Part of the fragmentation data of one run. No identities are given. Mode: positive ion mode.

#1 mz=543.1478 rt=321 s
115.086 | 100.0; 133.062 | 44.6; 151.980 | 40.6; 171.019 | 44.6; 195.080 | 51.5; 231.139 | 46.5; 314.857 | 46.5; 401.235 | 50.5; 437.197 | 66.4; 543.147 | 65.3

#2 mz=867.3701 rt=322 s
263.892 | 3.2; 342.826 | 2.8; 410.880 | 2.8; 414.891 | 2.6; 450.551 | 2.9; 453.169 | 100.0; 454.174 | 30.2; 455.173 | 13.2; 601.097 | 2.8; 681.829 | 2.8

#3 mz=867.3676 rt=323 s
111.899 | 3.2; 234.293 | 3.1; 241.863 | 3.6; 243.932 | 3.5; 259.308 | 3.2; 411.307 | 2.8; 453.169 | 100.0; 454.171 | 38.9; 455.168 | 11.2; 456.172 | 7.2

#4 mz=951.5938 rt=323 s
313.210 | 5.9; 323.025 | 5.4; 437.195 | 100.0; 437.284 | 4.9; 438.197 | 41.5; 438.251 | 6.1; 439.202 | 10.8; 456.213 | 4.8; 521.252 | 5.1; 537.391 | 5.1

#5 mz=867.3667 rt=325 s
107.968 | 18.1; 343.360 | 9.6; 407.257 | 10.0; 408.672 | 12.2; 437.196 | 9.6; 453.171 | 100.0; 454.172 | 29.2; 455.160 | 21.3; 456.157 | 10.4; 469.684 | 10.0

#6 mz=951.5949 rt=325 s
220.962 | 8.8; 224.944 | 10.7; 267.093 | 8.5; 437.194 | 100.0; 438.202 | 22.2; 439.192 | 9.4; 537.413 | 10.7; 565.161 | 9.6; 650.796 | 8.5; 879.513 | 10.3

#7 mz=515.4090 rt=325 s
128.136 | 33.1; 143.017 | 100.0; 211.930 | 29.0; 217.098 | 33.9; 259.116 | 35.5; 259.167 | 32.3; 262.868 | 38.7; 296.319 | 30.6; 371.170 | 37.1; 438.233 | 29.8

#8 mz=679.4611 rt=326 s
99.989 | 22.5; 228.944 | 20.3; 341.092 | 22.5; 356.051 | 25.8; 437.192 | 33.0; 520.924 | 20.9; 527.175 | 20.9; 677.248 | 22.0; 677.442 | 76.9; 679.460 | 100.0

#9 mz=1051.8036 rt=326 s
107.964 | 14.4; 135.016 | 14.1; 149.981 | 19.7; 423.739 | 15.1; 537.393 | 100.0; 538.392 | 53.9; 539.391 | 20.8; 657.061 | 15.1; 705.664 | 16.6; 966.950 | 13.4

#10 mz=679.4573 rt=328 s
107.970 | 29.4; 128.075 | 35.6; 343.128 | 24.4; 426.123 | 27.5; 449.884 | 24.4; 529.256 | 26.9; 573.295 | 25.0; 676.927 | 33.1; 677.452 | 100.0; 679.450 | 90.0

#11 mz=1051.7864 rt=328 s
278.213 | 14.6; 349.922 | 13.3; 415.248 | 15.8; 470.228 | 15.5; 537.393 | 100.0; 537.918 | 14.6; 538.390 | 30.3; 627.989 | 16.1; 658.690 | 13.6; 858.737 | 13.9

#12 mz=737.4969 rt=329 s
113.069 | 11.5; 234.839 | 8.6; 346.231 | 7.1; 380.119 | 10.7; 389.902 | 7.1; 571.267 | 11.1; 644.106 | 9.9; 654.874 | 8.0; 732.110 | 7.4; 737.496 | 100.0

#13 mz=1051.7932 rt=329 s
95.959 | 16.3; 133.984 | 17.7; 233.809 | 14.7; 347.996 | 14.0; 364.084 | 16.0; 411.061 | 14.0; 442.263 | 16.3; 537.391 | 100.0; 538.392 | 45.7; 540.385 | 14.0

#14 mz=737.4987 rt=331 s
115.075 | 4.2; 133.090 | 3.5; 185.016 | 3.7; 620.802 | 4.4; 621.451 | 4.3; 627.464 | 3.6; 698.949 | 3.7; 703.835 | 3.6; 719.647 | 3.8; 737.500 | 100.0

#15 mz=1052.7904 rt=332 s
231.117 | 16.7; 365.109 | 16.3; 412.741 | 18.5; 437.188 | 27.3; 537.394 | 100.0; 538.395 | 61.7; 541.383 | 16.3; 572.851 | 22.0; 594.885 | 19.4; 788.832 | 18.5

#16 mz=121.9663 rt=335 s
106.065 | 100.0; 107.071 | 20.4

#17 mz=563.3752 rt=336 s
109.102 | 73.7; 118.970 | 75.4; 190.039 | 100.0; 222.121 | 89.4; 224.936 | 80.7; 263.915 | 77.2; 299.152 | 98.3; 392.831 | 87.7; 522.252 | 77.2; 561.345 | 75.4

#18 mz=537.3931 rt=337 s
206.026 | 14.2; 236.018 | 13.7; 264.853 | 12.2; 290.113 | 12.8; 343.139 | 12.5; 370.683 | 12.5; 390.106 | 12.5; 391.810 | 12.8; 442.497 | 14.5; 537.397 | 100.0

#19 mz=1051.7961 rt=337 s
126.029 | 9.5; 132.998 | 7.3; 350.328 | 12.4; 363.939 | 7.4; 437.206 | 8.0; 483.356 | 7.6; 537.395 | 100.0; 537.461 | 12.7; 538.397 | 40.9; 748.670 | 7.4

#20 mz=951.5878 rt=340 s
151.080 | 14.8; 165.925 | 13.8; 263.953 | 16.5; 415.666 | 15.1; 435.188 | 23.9; 437.188 | 27.6; 537.399 | 100.0; 538.406 | 20.5; 540.401 | 13.8; 591.275 | 14.8

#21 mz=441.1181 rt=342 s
219.102 | 65.6; 227.078 | 52.1; 273.101 | 72.9; 275.079 | 62.5; 287.088 | 100.0; 294.103 | 44.8; 301.099 | 61.5; 302.100 | 84.4; 355.124 | 45.8; 379.138 | 53.1

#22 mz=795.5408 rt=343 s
153.835 | 11.7; 158.960 | 11.3; 283.175 | 9.2; 415.366 | 10.1; 425.802 | 8.8; 455.197 | 8.6; 487.825 | 9.7; 535.589 | 10.4; 748.953 | 13.5; 795.542 | 100.0

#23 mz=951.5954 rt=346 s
193.169 | 20.1; 253.045 | 18.3; 335.301 | 18.8; 437.197 | 100.0; 438.197 | 31.9; 438.303 | 18.8; 537.390 | 75.1; 538.398 | 44.1; 543.160 | 24.5; 604.144 | 18.8

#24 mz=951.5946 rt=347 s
304.897 | 11.4; 382.089 | 12.9; 393.320 | 10.2; 437.196 | 100.0; 438.196 | 33.0; 438.311 | 10.0; 439.199 | 10.5; 511.140 | 10.0; 537.391 | 58.6; 538.395 | 26.0

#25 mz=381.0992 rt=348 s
230.085 | 38.2; 231.087 | 15.3; 242.084 | 11.1; 245.117 | 8.3; 258.083 | 42.3; 259.084 | 18.9; 273.104 | 100.0; 274.105 | 17.7; 291.113 | 31.1; 292.116 | 10.7

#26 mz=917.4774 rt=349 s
319.113 | 10.9; 345.120 | 16.2; 403.082 | 100.0; 404.083 | 31.7; 405.082 | 16.2; 537.392 | 13.4; 538.402 | 12.2; 566.965 | 10.5; 657.984 | 13.2; 789.994 | 22.3

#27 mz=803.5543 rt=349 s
110.035 | 8.9; 177.026 | 7.8; 241.127 | 9.4; 289.152 | 9.5; 307.028 | 8.1; 369.199 | 7.9; 537.395 | 100.0; 537.468 | 11.7; 538.400 | 38.8; 539.392 | 23.3

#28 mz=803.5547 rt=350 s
170.944 | 5.1; 250.182 | 5.3; 289.156 | 10.4; 291.195 | 4.7; 340.974 | 5.3; 343.124 | 4.6; 537.397 | 100.0; 538.395 | 61.8; 539.400 | 9.7; 540.410 | 6.7

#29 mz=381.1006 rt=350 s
131.027 | 45.4; 137.078 | 69.1; 230.086 | 88.7; 245.099 | 51.6; 257.124 | 45.4; 273.107 | 62.9; 274.105 | 56.7; 291.112 | 100.0; 292.118 | 53.6; 310.101 | 55.7

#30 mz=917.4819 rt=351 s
132.998 | 41.7; 244.000 | 37.0; 339.950 | 37.8; 397.733 | 41.7; 493.552 | 37.0; 500.380 | 43.3; 537.391 | 63.8; 565.965 | 37.8; 677.986 | 56.7; 789.986 | 100.0

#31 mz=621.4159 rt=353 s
130.174 | 89.3; 174.988 | 75.0; 241.971 | 73.2; 242.967 | 75.0; 361.079 | 73.2; 424.379 | 69.6; 505.317 | 96.4; 538.412 | 71.4; 572.828 | 100.0; 619.401 | 75.0

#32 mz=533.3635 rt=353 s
133.980 | 22.2; 154.006 | 24.2; 200.916 | 20.8; 369.198 | 18.4; 397.936 | 21.7; 420.223 | 21.7; 443.239 | 18.8; 482.438 | 18.8; 520.316 | 18.4; 533.359 | 100.0

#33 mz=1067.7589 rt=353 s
180.876 | 47.0; 370.163 | 46.0; 420.868 | 38.0; 433.530 | 44.0; 528.049 | 39.0; 545.125 | 40.0; 553.374 | 100.0; 554.363 | 46.0; 555.371 | 42.0; 556.343 | 51.0

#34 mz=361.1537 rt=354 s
230.084 | 16.7; 242.084 | 8.9; 258.080 | 28.5; 259.092 | 8.0; 273.103 | 100.0; 273.157 | 6.3; 274.109 | 15.3; 291.115 | 34.6; 292.124 | 7.9; 301.094 | 10.6

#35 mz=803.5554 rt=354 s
173.881 | 34.7; 265.031 | 32.7; 291.121 | 35.3; 326.936 | 30.7; 512.776 | 30.7; 523.271 | 36.7; 537.397 | 89.4; 538.399 | 100.0; 550.883 | 30.0; 801.505 | 89.4

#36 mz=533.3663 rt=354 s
109.117 | 43.9; 115.022 | 44.9; 125.996 | 57.1; 143.027 | 55.1; 217.101 | 44.9; 262.897 | 53.1; 314.889 | 42.8; 359.417 | 42.8; 369.197 | 41.8; 533.367 | 100.0

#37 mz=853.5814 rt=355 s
288.160 | 16.1; 339.107 | 16.1; 357.130 | 17.3; 503.078 | 16.5; 506.047 | 17.7; 537.380 | 17.3; 595.780 | 16.1; 725.346 | 22.1; 851.532 | 17.7; 853.588 | 100.0

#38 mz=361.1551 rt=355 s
230.087 | 11.9; 242.084 | 40.3; 243.097 | 14.7; 258.082 | 100.0; 259.083 | 30.8; 272.812 | 9.5; 273.105 | 89.9; 274.107 | 21.6; 291.113 | 38.7; 319.101 | 11.9

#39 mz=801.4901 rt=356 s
159.123 | 69.8; 228.123 | 50.0; 259.911 | 63.2; 284.936 | 51.3; 373.156 | 52.6; 421.224 | 55.3; 466.821 | 52.6; 537.392 | 100.0; 539.387 | 59.2; 749.025 | 51.3

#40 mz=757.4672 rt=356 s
217.083 | 9.1; 243.128 | 9.5; 292.981 | 9.1; 336.904 | 14.0; 520.775 | 11.7; 538.408 | 9.3; 580.876 | 11.4; 592.172 | 9.1; 724.296 | 10.4; 757.474 | 100.0

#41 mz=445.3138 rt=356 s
128.114 | 59.2; 135.077 | 56.4; 213.940 | 69.0; 214.050 | 56.4; 273.102 | 100.0; 273.293 | 59.2; 274.112 | 70.4; 291.101 | 81.7; 292.137 | 66.2; 358.154 | 73.3

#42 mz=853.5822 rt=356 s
103.040 | 17.5; 117.961 | 17.1; 266.849 | 16.7; 357.151 | 16.7; 358.195 | 16.7; 407.177 | 30.8; 537.401 | 27.0; 539.429 | 18.2; 551.103 | 18.6; 853.591 | 100.0

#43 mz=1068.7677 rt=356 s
166.994 | 45.6; 313.176 | 45.6; 314.194 | 46.7; 345.089 | 51.1; 407.201 | 55.6; 553.382 | 100.0; 557.185 | 68.9; 606.835 | 46.7; 641.917 | 45.6; 977.185 | 45.6

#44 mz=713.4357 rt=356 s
186.085 | 89.8; 187.058 | 83.7; 271.152 | 91.9; 287.158 | 93.9; 357.140 | 93.9; 410.872 | 100.0; 465.789 | 85.7; 522.698 | 91.9; 539.831 | 93.9; 635.725 | 100.0

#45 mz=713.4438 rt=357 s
157.119 | 6.4; 177.026 | 7.2; 199.095 | 8.2; 288.928 | 6.5; 371.161 | 8.7; 391.196 | 7.4; 563.743 | 6.9; 583.082 | 7.0; 602.664 | 7.4; 713.446 | 100.0

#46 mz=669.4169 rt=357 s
96.966 | 7.4; 155.052 | 7.1; 344.996 | 7.1; 385.138 | 6.7; 463.785 | 7.1; 466.163 | 6.7; 564.263 | 7.5; 646.169 | 6.1; 667.520 | 6.2; 669.420 | 100.0

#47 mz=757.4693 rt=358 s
124.142 | 43.0; 216.919 | 45.8; 371.167 | 72.0; 392.819 | 45.8; 433.148 | 54.2; 481.149 | 40.2; 537.398 | 64.5; 671.434 | 38.3; 728.249 | 40.2; 757.477 | 100.0

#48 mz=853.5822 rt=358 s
178.010 | 27.7; 357.149 | 27.7; 379.181 | 30.3; 407.201 | 30.3; 537.407 | 60.6; 537.470 | 30.3; 563.818 | 37.4; 796.376 | 27.7; 851.573 | 29.0; 853.587 | 100.0

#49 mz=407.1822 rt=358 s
105.080 | 39.6; 129.995 | 40.6; 156.991 | 37.7; 167.805 | 41.5; 251.036 | 43.4; 271.125 | 41.5; 274.897 | 39.6; 341.232 | 42.5; 405.215 | 39.6; 407.179 | 100.0

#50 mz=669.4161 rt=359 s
164.192 | 14.9; 184.113 | 12.9; 226.955 | 10.7; 255.830 | 10.9; 287.144 | 9.6; 336.896 | 11.1; 371.178 | 12.5; 534.158 | 9.8; 537.386 | 20.9; 669.417 | 100.0

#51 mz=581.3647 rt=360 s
104.058 | 5.4; 155.067 | 8.9; 183.099 | 5.7; 201.074 | 5.6; 227.126 | 5.7; 406.237 | 6.8; 469.240 | 6.4; 521.319 | 8.2; 533.578 | 6.0; 581.366 | 100.0

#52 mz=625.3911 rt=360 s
199.099 | 10.5; 215.091 | 11.5; 259.122 | 10.7; 263.104 | 10.5; 337.839 | 12.2; 371.185 | 11.7; 375.199 | 11.7; 487.280 | 12.9; 534.760 | 13.4; 625.395 | 100.0

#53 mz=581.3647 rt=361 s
133.056 | 17.5; 163.059 | 19.2; 200.104 | 22.6; 239.119 | 15.8; 243.124 | 16.7; 259.116 | 22.6; 412.135 | 16.2; 416.790 | 18.4; 476.089 | 18.4; 581.372 | 100.0

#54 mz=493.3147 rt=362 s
111.046 | 10.7; 231.117 | 10.9; 243.130 | 9.0; 259.125 | 16.8; 311.132 | 9.1; 333.907 | 9.9; 365.132 | 11.2; 422.073 | 9.0; 436.243 | 11.2; 493.314 | 100.0

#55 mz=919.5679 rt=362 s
321.937 | 27.5; 407.349 | 27.0; 428.303 | 27.0; 454.937 | 36.5; 525.949 | 26.5; 537.396 | 82.0; 538.413 | 27.0; 677.973 | 100.0; 789.988 | 33.5; 791.002 | 27.0

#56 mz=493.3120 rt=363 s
127.036 | 18.7; 136.022 | 19.5; 155.072 | 32.4; 199.094 | 19.1; 259.109 | 32.0; 261.109 | 21.2; 365.147 | 29.5; 421.202 | 31.1; 445.029 | 20.8; 493.312 | 100.0

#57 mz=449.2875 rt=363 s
171.066 | 15.1; 256.106 | 16.1; 259.093 | 16.4; 337.157 | 17.3; 338.179 | 13.9; 357.156 | 15.8; 364.007 | 15.1; 383.202 | 14.2; 396.999 | 14.5; 449.290 | 100.0

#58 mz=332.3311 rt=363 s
120.965 | 89.4; 127.012 | 93.6; 168.951 | 74.5; 218.105 | 95.8; 239.926 | 85.1; 240.268 | 95.8; 241.274 | 100.0; 282.823 | 63.8; 289.154 | 70.2

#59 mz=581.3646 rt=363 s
151.918 | 34.3; 200.095 | 38.0; 224.950 | 35.2; 282.264 | 37.0; 351.223 | 41.7; 476.102 | 35.2; 551.158 | 36.1; 565.250 | 36.1; 578.687 | 61.1; 581.359 | 100.0

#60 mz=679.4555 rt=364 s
172.106 | 42.1; 277.961 | 35.5; 301.148 | 46.7; 309.176 | 48.6; 357.150 | 34.6; 371.168 | 62.6; 385.739 | 42.1; 596.868 | 46.7; 638.682 | 39.3; 679.460 | 100.0

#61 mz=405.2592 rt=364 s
123.115 | 93.5; 131.088 | 89.1; 132.989 | 82.6; 195.074 | 95.6; 225.087 | 91.3; 240.987 | 100.0; 248.155 | 73.9; 264.037 | 86.9; 278.024 | 86.9; 341.364 | 78.3

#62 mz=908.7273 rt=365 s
155.064 | 26.9; 257.076 | 25.6; 258.898 | 31.4; 357.142 | 30.1; 358.865 | 26.3; 394.328 | 100.0; 395.320 | 51.3; 395.355 | 32.1; 413.202 | 42.9; 538.402 | 35.9

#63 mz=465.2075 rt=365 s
171.074 | 30.8; 200.014 | 34.2; 219.037 | 35.8; 242.141 | 37.5; 274.992 | 34.2; 346.187 | 30.0; 383.153 | 39.2; 385.098 | 30.8; 419.169 | 100.0; 426.263 | 31.7

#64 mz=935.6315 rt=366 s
146.983 | 13.1; 203.045 | 15.8; 321.146 | 34.1; 322.150 | 10.6; 327.119 | 6.5; 419.182 | 13.7; 421.232 | 100.0; 422.244 | 22.6; 434.151 | 6.7; 537.392 | 10.0

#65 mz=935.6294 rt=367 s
146.985 | 20.4; 276.159 | 9.7; 321.148 | 31.8; 323.147 | 12.9; 323.211 | 9.0; 358.139 | 9.5; 419.182 | 41.5; 421.234 | 100.0; 422.238 | 10.3; 723.910 | 9.9

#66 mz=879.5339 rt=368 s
364.293 | 13.1; 365.138 | 100.0; 366.143 | 28.5; 367.136 | 10.1; 368.167 | 12.2; 371.167 | 14.2; 483.204 | 10.9; 537.394 | 84.3; 538.404 | 27.2; 879.545 | 13.5

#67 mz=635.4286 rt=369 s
149.020 | 12.6; 219.082 | 12.3; 228.273 | 13.2; 244.921 | 17.3; 267.177 | 13.8; 318.054 | 13.2; 390.086 | 14.5; 419.183 | 12.3; 503.064 | 13.2; 635.436 | 100.0

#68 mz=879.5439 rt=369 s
180.956 | 11.5; 274.142 | 11.5; 333.188 | 10.6; 352.421 | 11.0; 363.177 | 11.5; 365.138 | 100.0; 366.139 | 40.9; 537.392 | 44.7; 538.400 | 34.6; 658.005 | 13.7

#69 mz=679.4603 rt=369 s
156.951 | 29.5; 158.967 | 33.8; 190.050 | 28.8; 281.146 | 31.7; 357.141 | 31.7; 372.160 | 30.2; 495.300 | 33.1; 500.937 | 34.5; 537.420 | 30.9; 679.464 | 100.0

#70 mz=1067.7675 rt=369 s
371.157 | 65.7; 387.140 | 45.4; 418.784 | 37.0; 553.370 | 100.0; 555.382 | 52.8; 615.360 | 38.9; 733.387 | 57.4; 844.745 | 38.0; 874.439 | 49.1; 939.203 | 43.5

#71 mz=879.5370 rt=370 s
123.940 | 14.9; 246.747 | 14.9; 253.010 | 16.8; 363.173 | 15.6; 365.129 | 100.0; 366.138 | 52.7; 386.172 | 14.6; 537.396 | 33.2; 538.398 | 42.7; 633.096 | 14.3

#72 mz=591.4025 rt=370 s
144.959 | 22.4; 156.946 | 17.1; 247.933 | 23.3; 263.213 | 16.2; 363.108 | 16.7; 371.166 | 15.2; 395.126 | 18.1; 583.764 | 19.0; 589.290 | 16.2; 591.407 | 100.0

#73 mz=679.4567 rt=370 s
159.115 | 38.1; 219.029 | 37.3; 249.965 | 43.2; 374.313 | 36.5; 375.303 | 33.1; 379.053 | 43.2; 504.091 | 35.6; 550.089 | 34.7; 616.036 | 31.3; 679.463 | 100.0

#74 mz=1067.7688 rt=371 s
313.188 | 87.3; 355.972 | 46.1; 371.177 | 45.1; 537.396 | 45.1; 553.376 | 100.0; 554.361 | 47.1; 555.348 | 57.9; 556.418 | 53.9; 567.150 | 43.1; 741.363 | 53.9

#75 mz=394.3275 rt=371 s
149.018 | 25.7; 176.968 | 30.3; 291.178 | 25.7; 311.160 | 26.6; 313.925 | 13.8; 336.929 | 41.3; 347.198 | 46.8; 376.399 | 4.6; 392.342 | 21.1; 394.330 | 100.0

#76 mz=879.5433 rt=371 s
233.915 | 13.9; 241.071 | 15.1; 345.739 | 15.8; 364.159 | 15.8; 365.139 | 100.0; 366.133 | 13.6; 387.139 | 13.6; 537.390 | 38.8; 538.387 | 18.3; 877.506 | 14.2

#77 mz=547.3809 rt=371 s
137.094 | 32.5; 185.027 | 34.1; 193.922 | 40.5; 211.136 | 31.7; 226.101 | 53.2; 255.212 | 34.1; 261.106 | 31.7; 372.179 | 32.5; 410.302 | 31.0; 547.384 | 100.0

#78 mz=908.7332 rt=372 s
99.884 | 15.6; 236.164 | 17.9; 273.062 | 16.3; 354.726 | 16.3; 371.176 | 31.9; 394.332 | 100.0; 395.333 | 50.6; 396.329 | 34.6; 537.413 | 19.8; 602.844 | 17.1

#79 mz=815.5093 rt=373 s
124.117 | 30.8; 287.154 | 28.7; 293.871 | 27.3; 371.160 | 28.0; 419.232 | 30.8; 533.900 | 32.9; 537.399 | 100.0; 538.444 | 32.2; 551.289 | 32.9; 593.096 | 28.0

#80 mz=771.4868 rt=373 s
243.128 | 15.2; 371.175 | 12.8; 419.171 | 13.4; 483.164 | 13.7; 507.287 | 13.4; 615.424 | 13.1; 664.889 | 13.4; 685.371 | 22.3; 768.540 | 14.3; 771.481 | 100.0

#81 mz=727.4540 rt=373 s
123.117 | 13.6; 199.097 | 12.1; 241.114 | 15.7; 331.185 | 14.8; 371.155 | 11.8; 513.785 | 12.1; 537.385 | 20.7; 538.097 | 11.8; 641.347 | 20.1; 727.462 | 100.0

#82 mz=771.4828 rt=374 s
127.044 | 7.7; 158.963 | 8.9; 243.137 | 7.9; 255.203 | 8.7; 273.128 | 9.4; 355.222 | 10.7; 371.169 | 8.4; 540.391 | 11.0; 622.272 | 8.0; 771.487 | 100.0

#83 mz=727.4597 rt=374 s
227.135 | 6.7; 375.204 | 7.9; 391.188 | 6.7; 514.287 | 7.6; 560.087 | 6.3; 623.370 | 6.1; 641.365 | 10.9; 643.138 | 6.7; 672.404 | 6.8; 727.465 | 100.0

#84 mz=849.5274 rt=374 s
226.802 | 10.4; 240.917 | 10.4; 333.257 | 9.9; 335.129 | 32.1; 388.140 | 10.4; 511.875 | 9.9; 537.083 | 9.9; 537.399 | 100.0; 538.400 | 78.5; 539.399 | 12.7

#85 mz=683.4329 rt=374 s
127.902 | 21.8; 155.065 | 18.5; 184.105 | 19.3; 243.134 | 21.0; 311.188 | 20.2; 377.084 | 18.5; 419.282 | 21.0; 480.796 | 18.5; 597.319 | 24.7; 683.437 | 100.0

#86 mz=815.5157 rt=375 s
301.143 | 5.6; 303.142 | 2.8; 439.680 | 2.7; 537.306 | 2.8; 537.396 | 100.0; 537.538 | 2.6; 538.398 | 32.1; 539.395 | 13.3; 677.233 | 2.3; 815.507 | 4.9

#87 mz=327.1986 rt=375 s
107.052 | 49.1; 116.908 | 76.4; 162.939 | 50.9; 185.182 | 34.5; 186.217 | 69.1; 186.236 | 83.7; 218.208 | 100.0; 236.973 | 69.1; 236.997 | 83.7; 271.073 | 67.3

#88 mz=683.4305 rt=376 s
171.061 | 6.8; 178.079 | 4.6; 215.086 | 6.0; 241.149 | 5.0; 336.020 | 4.9; 375.169 | 5.1; 435.243 | 5.0; 598.343 | 5.5; 680.476 | 5.2; 683.434 | 100.0

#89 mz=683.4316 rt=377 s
119.090 | 6.7; 171.060 | 10.6; 245.944 | 7.8; 326.839 | 7.5; 535.216 | 6.9; 574.568 | 6.6; 597.323 | 10.3; 598.318 | 7.2; 607.334 | 7.8; 683.435 | 100.0

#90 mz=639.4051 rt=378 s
144.952 | 3.7; 155.068 | 4.2; 199.096 | 6.2; 200.099 | 3.4; 287.175 | 3.4; 365.137 | 3.7; 538.370 | 3.5; 553.302 | 6.7; 586.301 | 4.1; 639.410 | 100.0

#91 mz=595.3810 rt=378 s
171.064 | 6.2; 189.070 | 4.1; 199.093 | 3.7; 259.110 | 4.8; 371.154 | 4.1; 509.273 | 9.6; 510.260 | 6.1; 523.303 | 4.8; 537.394 | 5.6; 595.383 | 100.0

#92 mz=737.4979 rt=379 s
95.086 | 24.5; 147.929 | 19.6; 173.077 | 25.5; 301.152 | 21.6; 371.159 | 19.6; 411.150 | 23.0; 482.815 | 29.9; 538.404 | 29.9; 582.919 | 23.0; 737.504 | 100.0

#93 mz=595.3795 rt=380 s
117.935 | 6.5; 127.035 | 5.0; 141.049 | 6.0; 155.068 | 9.2; 199.098 | 6.0; 331.165 | 5.2; 491.211 | 6.5; 502.761 | 5.4; 509.270 | 8.0; 595.384 | 100.0

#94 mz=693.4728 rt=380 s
129.990 | 11.1; 180.093 | 11.8; 242.932 | 13.3; 301.137 | 15.7; 443.209 | 9.9; 513.244 | 10.4; 525.286 | 10.4; 605.089 | 11.1; 689.009 | 10.1; 693.473 | 100.0

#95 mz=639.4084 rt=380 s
125.059 | 24.4; 158.957 | 23.5; 288.917 | 25.8; 330.888 | 23.0; 385.895 | 23.9; 390.967 | 24.9; 454.849 | 26.8; 537.964 | 24.4; 553.293 | 34.7; 639.413 | 100.0

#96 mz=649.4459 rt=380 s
118.105 | 5.0; 355.060 | 4.7; 372.168 | 4.1; 415.073 | 4.0; 452.306 | 5.9; 471.156 | 5.5; 537.401 | 7.5; 613.604 | 4.5; 613.845 | 5.5; 649.450 | 100.0

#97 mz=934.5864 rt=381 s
368.728 | 7.5; 419.183 | 29.9; 423.260 | 7.5; 463.451 | 10.6; 537.398 | 100.0; 538.402 | 16.2; 539.396 | 16.8; 540.391 | 10.9; 555.104 | 7.6; 557.057 | 8.1

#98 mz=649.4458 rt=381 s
186.084 | 7.9; 201.003 | 6.8; 233.179 | 8.2; 359.122 | 7.0; 371.181 | 7.9; 429.131 | 6.8; 481.258 | 7.9; 537.386 | 6.8; 647.126 | 7.1; 649.452 | 100.0

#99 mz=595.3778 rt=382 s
142.062 | 13.5; 227.201 | 14.8; 228.204 | 13.2; 328.200 | 20.6; 409.154 | 20.3; 420.235 | 13.8; 510.267 | 13.8; 537.367 | 13.2; 593.455 | 13.2; 595.380 | 100.0

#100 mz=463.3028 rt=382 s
133.060 | 19.2; 184.048 | 14.9; 202.031 | 18.5; 215.093 | 17.0; 271.076 | 15.9; 303.231 | 22.8; 315.207 | 19.9; 337.169 | 18.5; 377.188 | 40.9; 463.303 | 100.0

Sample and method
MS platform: maXis
Run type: standard
Material: natural product library compound MLS001049035
Method: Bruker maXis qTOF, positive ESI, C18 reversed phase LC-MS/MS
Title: NIH Natural Products Library
